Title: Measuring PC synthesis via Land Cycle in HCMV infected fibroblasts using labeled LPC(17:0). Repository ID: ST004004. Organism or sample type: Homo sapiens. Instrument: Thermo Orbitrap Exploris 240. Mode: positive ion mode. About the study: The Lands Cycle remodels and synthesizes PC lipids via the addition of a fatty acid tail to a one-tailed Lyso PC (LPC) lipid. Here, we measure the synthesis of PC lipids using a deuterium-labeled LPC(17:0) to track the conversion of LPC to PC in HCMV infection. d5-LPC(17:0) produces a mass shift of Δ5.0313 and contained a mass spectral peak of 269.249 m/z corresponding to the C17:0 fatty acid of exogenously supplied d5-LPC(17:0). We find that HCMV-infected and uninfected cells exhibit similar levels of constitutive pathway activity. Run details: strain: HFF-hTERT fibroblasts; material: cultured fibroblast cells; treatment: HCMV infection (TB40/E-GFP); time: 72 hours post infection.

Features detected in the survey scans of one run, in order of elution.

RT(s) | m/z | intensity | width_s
104 | 423.2142 | 1.8e5 | 27
104 | 386.2901 | 9.9e4 | 24
104 | 363.1777 | 9.1e4 | 17
105 | 367.2688 | 1.9e5 | 26
105 | 315.1776 | 1.1e5 | 20
105 | 282.2038 | 6.8e4 | 7
105 | 447.2928 | 9.1e4 | 16
105 | 700.2229 | 7.9e4 | 25
105 | 389.2511 | 6.5e4 | 18
105 | 595.1445 | 5.2e4 | 9
105 | 412.8532 | 4.8e4 | 9
108 | 425.3108 | 2.3e5 | 25
108 | 277.1772 | 8.6e4 | 13
109 | 451.2301 | 1.0e5 | 12
109 | 281.1019 | 8.3e4 | 11
109 | 250.1777 | 5.7e4 | 8
109 | 384.2956 | 1.5e5 | 18
109 | 853.1934 | 1.1e5 | 16
109 | 475.1499 | 9.8e4 | 23
109 | 267.1759 | 8.7e4 | 17
110 | 804.2123 | 3.4e5 | 24
110 | 597.2033 | 2.6e5 | 23
110 | 467.0737 | 1.9e5 | 9
110 | 225.1097 | 8.5e4 | 24
110 | 435.2351 | 8.4e4 | 9
110 | 241.1046 | 7.5e4 | 18
110 | 251.1253 | 7.0e4 | 17
110 | 424.2172 | 6.1e4 | 9
111 | 848.2381 | 3.0e5 | 23
111 | 661.1524 | 1.6e5 | 22
111 | 349.1232 | 1.4e5 | 21
111 | 261.1096 | 1.2e5 | 15
111 | 505.3342 | 8.9e4 | 6
111 | 431.0947 | 7.0e4 | 28
111 | 217.0810 | 6.5e4 | 7
112 | 443.3406 | 2.6e5 | 28
112 | 656.1969 | 2.1e5 | 25
112 | 239.1254 | 9.0e4 | 8
112 | 310.2305 | 5.4e4 | 22
113 | 501.3824 | 6.6e5 | 28
113 | 441.2247 | 2.9e5 | 25
113 | 226.1801 | 1.9e5 | 23
113 | 357.2828 | 1.1e5 | 25
113 | 892.2643 | 8.9e4 | 25
114 | 309.1266 | 1.2e5 | 32
114 | 252.1569 | 8.4e4 | 19
114 | 468.0768 | 7.1e4 | 4
114 | 237.1462 | 7.1e4 | 10
114 | 624.5188 | 6.1e4 | 12
114 | 823.3139 | 5.5e4 | 6
114 | 440.2119 | 4.2e5 | 7
114 | 381.1673 | 9.9e4 | 30
114 | 492.0511 | 9.3e4 | 5
114 | 834.2376 | 7.1e4 | 16
115 | 366.2638 | 4.5e5 | 13
115 | 489.2245 | 1.8e5 | 11
115 | 605.3269 | 1.3e5 | 2
115 | 388.2457 | 1.2e5 | 3
115 | 317.1359 | 9.2e4 | 6
115 | 435.1261 | 7.9e4 | 7
115 | 209.1536 | 6.4e4 | 4
115 | 253.1409 | 5.6e4 | 7
115 | 237.1107 | 5.2e4 | 7
116 | 484.2690 | 1.8e5 | 7
116 | 448.1504 | 1.6e5 | 25
116 | 786.4352 | 1.5e5 | 7
116 | 333.1671 | 1.5e5 | 12
116 | 317.1723 | 1.4e5 | 4
116 | 209.1171 | 1.4e5 | 3
116 | 274.2739 | 1.3e5 | 6
116 | 686.3208 | 1.1e5 | 6
116 | 502.3852 | 1.0e5 | 33
116 | 490.6520 | 1.0e5 | 5
116 | 486.3634 | 5.9e4 | 11
117 | 490.1705 | 5.9e5 | 28
117 | 367.1321 | 3.8e5 | 12
117 | 311.1852 | 3.8e5 | 14
117 | 782.4413 | 2.8e5 | 7
117 | 996.2541 | 2.8e5 | 15
117 | 780.4441 | 2.4e5 | 6
117 | 784.4382 | 2.1e5 | 8
117 | 221.1171 | 1.2e5 | 7
117 | 387.0974 | 1.1e5 | 9
117 | 779.4829 | 1.1e5 | 5
117 | 237.0757 | 1.0e5 | 41
117 | 608.5663 | 9.5e4 | 5
117 | 666.5246 | 7.7e4 | 3
117 | 374.7351 | 7.5e4 | 6
117 | 776.5246 | 7.0e4 | 7
117 | 660.5080 | 6.3e4 | 7
117 | 426.3142 | 5.6e4 | 8
118 | 778.4471 | 1.5e5 | 4
118 | 777.4857 | 1.3e5 | 4
118 | 781.4799 | 1.0e5 | 4
118 | 281.1019 | 1.0e5 | 5
118 | 762.6196 | 9.8e4 | 5
118 | 770.5336 | 9.3e4 | 6
118 | 755.2510 | 9.2e4 | 22
118 | 765.5781 | 8.5e4 | 5
118 | 254.8237 | 7.1e4 | 7
